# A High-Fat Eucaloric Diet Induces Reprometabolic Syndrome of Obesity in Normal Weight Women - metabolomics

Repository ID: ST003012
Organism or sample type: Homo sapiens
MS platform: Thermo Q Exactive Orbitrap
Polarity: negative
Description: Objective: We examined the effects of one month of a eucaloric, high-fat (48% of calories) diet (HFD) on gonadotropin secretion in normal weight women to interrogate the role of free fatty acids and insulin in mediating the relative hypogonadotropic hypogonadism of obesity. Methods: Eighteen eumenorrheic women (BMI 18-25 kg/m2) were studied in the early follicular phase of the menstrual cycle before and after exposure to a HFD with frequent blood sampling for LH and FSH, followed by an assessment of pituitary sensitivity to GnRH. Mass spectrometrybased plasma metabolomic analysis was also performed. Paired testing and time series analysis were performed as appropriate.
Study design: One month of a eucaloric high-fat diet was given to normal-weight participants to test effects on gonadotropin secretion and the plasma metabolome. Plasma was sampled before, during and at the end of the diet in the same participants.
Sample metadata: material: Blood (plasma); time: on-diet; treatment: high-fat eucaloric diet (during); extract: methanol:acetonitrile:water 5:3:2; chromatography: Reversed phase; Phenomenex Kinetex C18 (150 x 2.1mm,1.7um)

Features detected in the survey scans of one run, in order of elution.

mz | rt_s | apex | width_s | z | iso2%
246.929 | 101 | 3.8e4 | 5 | - | -
274.917 | 101 | 3.3e4 | 5 | - | -
324.907 | 101 | 3.2e4 | 4 | - | -
248.940 | 101 | 3.0e4 | 8 | - | -
160.948 | 101 | 2.8e4 | 3 | - | -
268.912 | 101 | 2.7e4 | 5 | - | -
294.875 | 101 | 2.7e4 | 3 | - | -
238.846 | 101 | 2.3e4 | 3 | - | -
179.941 | 101 | 2.1e4 | 3 | - | -
194.936 | 101 | 2.0e4 | 2 | - | -
302.925 | 101 | 1.8e4 | 3 | - | -
362.863 | 101 | 1.8e4 | 3 | - | -
408.868 | 101 | 1.8e4 | 2 | - | -
325.053 | 101 | 1.7e4 | 4 | - | -
384.874 | 101 | 1.5e4 | 3 | - | -
338.922 | 101 | 1.3e4 | 2 | - | -
120.926 | 101 | 1.2e4 | 3 | - | -
182.910 | 101 | 1.2e4 | 2 | - | -
145.097 | 101 | 2.3e5 | 12 | - | -
76.987 | 101 | 1.6e5 | 9 | - | -
256.919 | 101 | 1.2e5 | 5 | - | -
200.923 | 101 | 1.0e5 | 5 | - | -
88.003 | 101 | 8.8e4 | 9 | - | -
222.872 | 101 | 7.8e4 | 10 | - | -
90.018 | 101 | 7.6e4 | 7 | - | -
150.946 | 101 | 6.8e4 | 5 | - | -
116.958 | 101 | 5.2e4 | 5 | - | -
166.936 | 101 | 3.9e4 | 5 | - | -
117.029 | 101 | 3.5e4 | 11 | - | -
180.939 | 101 | 3.4e4 | 4 | - | -
278.901 | 101 | 3.2e4 | 5 | - | -
220.887 | 101 | 2.8e4 | 3 | - | -
114.038 | 101 | 2.7e4 | 6 | - | -
106.013 | 101 | 2.5e4 | 5 | - | -
123.979 | 101 | 2.4e4 | 6 | - | -
142.025 | 101 | 2.1e4 | 6 | - | -
290.860 | 101 | 2.0e4 | 5 | - | -
288.875 | 101 | 1.9e4 | 3 | - | -
216.884 | 101 | 1.7e4 | 2 | - | -
172.894 | 101 | 1.5e4 | 2 | - | -
156.004 | 101 | 1.5e4 | 3 | - | -
142.989 | 101 | 1.3e4 | 4 | - | -
206.928 | 102 | 8.2e4 | 5 | - | -
210.913 | 102 | 7.1e4 | 9 | - | -
88.987 | 102 | 7.1e4 | 6 | - | -
192.957 | 102 | 3.9e4 | 5 | - | -
104.952 | 102 | 2.7e4 | 8 | - | -
316.886 | 102 | 2.7e4 | 6 | - | -
258.917 | 102 | 1.7e4 | 3 | - | -
346.889 | 102 | 1.6e4 | 2 | - | -
136.990 | 102 | 1.5e4 | 5 | - | -
188.902 | 102 | 1.4e4 | 2 | - | -
150.001 | 102 | 1.3e4 | 4 | - | -
183.138 | 102 | 1.1e5 | 2 | - | -
103.002 | 102 | 4.7e4 | 7 | - | -
132.029 | 102 | 3.0e4 | 8 | - | -
216.918 | 102 | 2.5e4 | 3 | - | -
195.138 | 102 | 2.5e4 | 2 | - | -
258.942 | 102 | 1.9e4 | 2 | - | -
287.150 | 102 | 1.9e4 | 2 | - | -
92.964 | 102 | 1.8e4 | 2 | - | -
279.048 | 102 | 1.7e4 | 3 | - | -
261.075 | 103 | 2.3e5 | 2 | - | -
195.102 | 103 | 1.5e5 | 2 | - | -
307.080 | 103 | 1.3e5 | 2 | - | -
261.134 | 103 | 1.2e5 | 2 | - | -
167.107 | 103 | 9.1e4 | 2 | - | -
277.048 | 103 | 8.8e4 | 2 | - | -
211.097 | 103 | 6.8e4 | 2 | - | -
329.062 | 103 | 5.5e4 | 2 | - | -
323.054 | 103 | 5.0e4 | 2 | - | -
345.036 | 103 | 4.3e4 | 2 | - | -
255.088 | 103 | 4.0e4 | 2 | - | -
130.086 | 103 | 2.9e4 | 2 | - | -
109.003 | 103 | 2.4e4 | 7 | - | -
168.972 | 103 | 2.1e4 | 3 | - | -
104.017 | 103 | 2.1e4 | 5 | - | -
237.871 | 103 | 1.7e4 | 4 | - | -
159.102 | 103 | 2.8e5 | 2 | - | -
188.071 | 103 | 2.0e5 | 1 | - | -
129.029 | 103 | 1.1e5 | 11 | - | -
102.018 | 103 | 9.3e4 | 11 | - | -
251.129 | 103 | 4.9e4 | 2 | - | -
126.018 | 103 | 4.7e4 | 6 | - | -
73.039 | 103 | 3.6e4 | 43 | - | -
97.003 | 103 | 3.4e4 | 8 | - | -
182.009 | 103 | 3.1e4 | 2 | - | -
124.014 | 103 | 2.9e4 | 5 | - | -
240.871 | 103 | 2.8e4 | 5 | - | -
131.045 | 103 | 2.7e4 | 6 | - | -
144.029 | 103 | 1.9e4 | 4 | - | -
238.870 | 103 | 1.8e4 | 4 | - | -
175.072 | 103 | 1.7e4 | 4 | - | -
111.007 | 103 | 1.4e4 | 3 | - | -
246.075 | 104 | 2.2e5 | 2 | - | -
132.922 | 104 | 2.2e5 | 8 | - | -
232.059 | 104 | 1.8e5 | 2 | - | -
229.144 | 104 | 1.6e5 | 3 | - | -
131.081 | 104 | 1.4e5 | 9 | - | -
100.003 | 104 | 1.2e5 | 22 | - | -
168.988 | 104 | 1.1e5 | 2 | - | -
141.029 | 104 | 7.7e4 | 9 | - | -
243.909 | 104 | 6.1e4 | 7 | - | -
115.014 | 104 | 5.4e4 | 10 | - | -
195.085 | 104 | 5.3e4 | 5 | - | -
168.041 | 104 | 5.1e4 | 5 | - | -
170.056 | 104 | 4.3e4 | 6 | - | -
156.040 | 104 | 4.3e4 | 5 | - | -
204.913 | 104 | 4.1e4 | 8 | - | -
215.129 | 104 | 4.0e4 | 3 | - | -
301.166 | 104 | 3.8e4 | 2 | - | -
337.143 | 104 | 3.6e4 | 2 | - | -
165.041 | 104 | 3.6e4 | 5 | - | -
193.926 | 104 | 3.4e4 | 7 | - | -
167.045 | 104 | 3.3e4 | 4 | - | -
128.045 | 104 | 2.9e4 | 7 | - | -
209.081 | 104 | 2.8e4 | 2 | - | -
180.041 | 104 | 2.8e4 | 3 | - | -
178.933 | 104 | 2.7e4 | 3 | - | -
140.034 | 104 | 2.6e4 | 6 | - | -
300.912 | 104 | 2.6e4 | 6 | - | -
114.030 | 104 | 2.4e4 | 7 | - | -
73.015 | 104 | 2.1e4 | 7 | - | -
112.014 | 104 | 2.1e4 | 5 | - | -
93.027 | 104 | 2.0e4 | 5 | - | -
146.922 | 104 | 2.0e4 | 4 | - | -
130.050 | 104 | 1.9e4 | 5 | - | -
218.992 | 104 | 1.9e4 | 2 | - | -
255.233 | 104 | 1.8e4 | 3 | - | -
309.080 | 104 | 1.8e4 | 4 | - | -
214.145 | 104 | 2.4e5 | 1 | - | -
225.059 | 104 | 1.5e5 | 1 | - | -
96.959 | 104 | 2.6e4 | 6 | - | -
127.075 | 104 | 2.1e4 | 5 | - | -
144.040 | 104 | 1.9e4 | 5 | - | -
127.112 | 104 | 1.1e5 | 2 | - | -
443.156 | 104 | 8.5e4 | 1 | - | -
178.066 | 104 | 7.8e4 | 2 | - | -
169.086 | 104 | 6.1e4 | 3 | - | -
225.064 | 105 | 2.9e5 | 2 | 1 | -
583.257 | 105 | 2.1e5 | 1 | - | -
299.071 | 105 | 2.1e5 | 2 | - | -
287.044 | 105 | 1.6e5 | 2 | - | -
152.046 | 105 | 1.4e5 | 7 | - | -
541.266 | 105 | 8.9e4 | 1 | - | -
293.052 | 105 | 8.8e4 | 2 | - | -
241.038 | 105 | 8.1e4 | 2 | - | -
319.664 | 105 | 6.4e4 | 1 | - | -
116.049 | 105 | 6.2e4 | 1 | - | -
343.001 | 105 | 5.7e4 | 1 | - | -
339.058 | 105 | 5.1e4 | 1 | - | -
153.030 | 105 | 4.3e4 | 9 | - | -
182.056 | 105 | 4.1e4 | 8 | - | -
261.041 | 105 | 3.8e4 | 1 | - | -
164.071 | 105 | 3.7e4 | 3 | - | -
219.077 | 105 | 3.7e4 | 2 | - | -
213.113 | 105 | 3.5e4 | 4 | - | -
265.057 | 105 | 3.5e4 | 2 | - | -
181.072 | 105 | 2.9e4 | 3 | - | -
132.019 | 105 | 2.8e4 | 3 | - | -
196.072 | 105 | 2.6e4 | 3 | - | -
133.922 | 105 | 2.5e4 | 5 | - | -
232.965 | 105 | 2.5e4 | 5 | - | -
107.024 | 105 | 3.1e5 | 8 | - | -
262.621 | 105 | 3.1e5 | 2 | - | -
125.034 | 105 | 2.9e5 | 9 | - | -
111.019 | 105 | 2.2e5 | 11 | - | -
121.039 | 105 | 1.9e5 | 7 | - | -
108.019 | 105 | 1.9e5 | 7 | - | -
385.170 | 105 | 1.8e5 | 1 | - | -
140.045 | 105 | 1.8e5 | 8 | - | -
287.612 | 105 | 1.3e5 | 2 | - | -
551.250 | 105 | 1.2e5 | 1 | - | -
154.061 | 105 | 1.2e5 | 9 | - | -
119.024 | 105 | 1.1e5 | 5 | - | -
247.137 | 105 | 1.1e5 | 1 | - | -
126.030 | 105 | 1.0e5 | 8 | - | -
138.030 | 105 | 1.0e5 | 7 | - | -
143.045 | 105 | 9.4e4 | 9 | - | -
539.250 | 105 | 9.1e4 | 1 | - | -
185.074 | 105 | 8.8e4 | 1 | - | -
160.051 | 105 | 8.7e4 | 6 | - | -
155.045 | 105 | 8.3e4 | 9 | - | -
101.034 | 105 | 8.3e4 | 10 | - | -
227.129 | 105 | 7.8e4 | 5 | - | -
178.061 | 105 | 7.7e4 | 9 | - | -
112.039 | 105 | 7.6e4 | 9 | - | -
315.182 | 105 | 7.3e4 | 2 | - | -
94.028 | 105 | 6.2e4 | 9 | - | -
303.163 | 105 | 6.2e4 | 1 | - | -
135.030 | 105 | 6.0e4 | 5 | - | -
137.046 | 105 | 5.9e4 | 5 | - | -
225.113 | 105 | 5.8e4 | 3 | - | -
135.019 | 105 | 5.7e4 | 9 | - | -
169.061 | 105 | 5.6e4 | 8 | - | -
151.061 | 105 | 5.3e4 | 8 | - | -
120.019 | 105 | 5.2e4 | 7 | - | -
191.057 | 105 | 5.0e4 | 7 | - | -
84.019 | 105 | 4.9e4 | 7 | - | -
90.008 | 105 | 4.9e4 | 5 | - | -
